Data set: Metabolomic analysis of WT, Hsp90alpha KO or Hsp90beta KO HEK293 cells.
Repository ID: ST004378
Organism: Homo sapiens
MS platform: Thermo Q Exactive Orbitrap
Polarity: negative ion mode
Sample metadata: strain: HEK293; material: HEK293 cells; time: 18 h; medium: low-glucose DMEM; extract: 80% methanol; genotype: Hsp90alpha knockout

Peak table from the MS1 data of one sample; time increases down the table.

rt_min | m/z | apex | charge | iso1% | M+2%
11.46 | 220.074 | 8.1e4 | - | - | -
11.46 | 273.092 | 7.4e4 | - | - | -
11.46 | 162.056 | 6.9e4 | - | - | -
11.46 | 152.046 | 6.6e4 | - | - | -
11.46 | 171.078 | 6.3e4 | - | - | -
11.46 | 101.036 | 3.4e4 | - | - | -
11.48 | 766.121 | 2.8e5 | 1 | 33 | -
11.48 | 257.078 | 2.4e5 | - | - | -
11.48 | 450.173 | 2.1e5 | - | - | -
11.48 | 241.012 | 1.7e5 | - | - | -
11.48 | 279.083 | 1.2e5 | - | - | -
11.48 | 230.007 | 9.9e4 | - | - | -
11.48 | 180.041 | 9.4e4 | - | - | -
11.48 | 290.048 | 8.6e4 | - | - | -
11.48 | 410.027 | 6.4e4 | - | - | -
11.48 | 337.063 | 6.3e4 | - | - | -
11.50 | 112.004 | 1.7e5 | - | - | -
11.50 | 257.176 | 1.4e5 | - | - | -
11.50 | 136.041 | 1.2e5 | - | - | -
11.50 | 461.096 | 8.7e4 | - | - | -
11.50 | 100.040 | 7.1e4 | - | - | -
11.50 | 210.311 | 7.0e4 | - | - | -
11.50 | 191.986 | 6.8e4 | - | - | -
11.50 | 119.940 | 3.6e4 | - | - | -
11.52 | 287.050 | 4.3e5 | - | - | -
11.52 | 133.027 | 4.2e5 | - | - | -
11.52 | 189.989 | 1.9e5 | - | - | -
11.52 | 71.014 | 1.2e5 | - | - | -
11.52 | 268.075 | 1.1e5 | - | - | -
11.52 | 214.033 | 9.0e4 | - | - | -
11.52 | 143.046 | 8.9e4 | - | - | -
11.52 | 167.046 | 8.8e4 | - | - | -
11.52 | 554.118 | 8.7e4 | - | - | -
11.52 | 351.072 | 8.2e4 | - | - | -
11.52 | 147.077 | 3.7e4 | - | - | -
11.52 | 90.527 | 3.4e4 | - | - | -
11.54 | 312.094 | 1.7e5 | - | - | -
11.54 | 259.057 | 1.5e5 | - | - | -
11.54 | 418.070 | 1.4e5 | - | - | -
11.54 | 266.005 | 1.1e5 | - | - | -
11.54 | 221.053 | 8.3e4 | - | - | -
11.54 | 183.005 | 7.7e4 | - | - | -
11.54 | 110.036 | 4.6e4 | - | - | -
11.54 | 274.176 | 4.4e4 | - | - | -
11.54 | 258.982 | 4.2e4 | - | - | -
11.54 | 83.579 | 4.2e4 | - | - | -
11.54 | 138.056 | 3.8e4 | - | - | -
11.54 | 440.050 | 3.4e4 | - | - | -
11.56 | 244.022 | 2.7e5 | - | - | -
11.56 | 300.086 | 1.6e5 | - | - | -
11.56 | 131.071 | 1.6e5 | - | - | -
11.56 | 215.042 | 1.3e5 | - | - | -
11.56 | 239.057 | 1.3e5 | - | - | -
11.56 | 152.035 | 1.1e5 | - | - | -
11.56 | 156.912 | 8.4e4 | - | - | -
11.56 | 106.092 | 5.1e4 | - | - | -
11.56 | 173.045 | 3.8e4 | - | - | -
11.58 | 171.139 | 3.0e5 | - | - | -
11.58 | 221.025 | 2.3e5 | - | - | -
11.58 | 99.009 | 2.2e5 | - | - | -
11.58 | 100.004 | 1.6e5 | - | - | -
11.58 | 187.072 | 1.3e5 | - | - | -
11.58 | 155.071 | 1.2e5 | - | - | -
11.58 | 131.991 | 1.0e5 | - | - | -
11.58 | 107.054 | 9.3e4 | - | - | -
11.58 | 75.604 | 9.0e4 | - | - | -
11.58 | 168.788 | 9.0e4 | - | - | -
11.58 | 364.518 | 8.7e4 | - | - | -
11.58 | 255.057 | 7.3e4 | - | - | -
11.58 | 449.108 | 5.1e4 | - | - | -
11.58 | 138.980 | 4.9e4 | - | - | -
11.58 | 84.116 | 4.9e4 | - | - | -
11.58 | 294.051 | 4.6e4 | - | - | -
11.58 | 558.372 | 4.4e4 | - | - | -
11.60 | 245.097 | 3.8e5 | - | - | -
11.60 | 439.107 | 2.0e5 | - | - | -
11.60 | 455.068 | 1.8e5 | - | - | -
11.60 | 213.017 | 1.5e5 | - | - | -
11.60 | 72.989 | 1.5e5 | - | - | -
11.60 | 173.082 | 1.2e5 | - | - | -
11.60 | 133.052 | 1.1e5 | - | - | -
11.60 | 204.034 | 9.2e4 | - | - | -
11.62 | 326.109 | 2.4e5 | - | - | -
11.62 | 483.115 | 2.3e5 | - | - | -
11.62 | 95.976 | 2.1e5 | - | - | -
11.62 | 132.038 | 1.4e5 | - | - | -
11.62 | 232.060 | 1.1e5 | - | - | -
11.62 | 453.122 | 1.1e5 | - | - | -
11.62 | 165.019 | 9.8e4 | - | - | -
11.62 | 145.087 | 9.5e4 | - | - | -
11.62 | 159.103 | 9.3e4 | - | - | -
11.62 | 174.077 | 9.0e4 | - | - | -
11.62 | 951.866 | 5.1e4 | - | - | -
11.62 | 141.092 | 5.1e4 | - | - | -
11.62 | 280.020 | 4.0e4 | - | - | -
11.64 | 412.042 | 3.4e5 | - | - | -
11.64 | 304.062 | 3.1e5 | - | - | -
11.64 | 125.024 | 2.4e5 | - | - | -
11.64 | 469.084 | 2.4e5 | - | - | -
11.64 | 277.033 | 2.4e5 | - | - | -
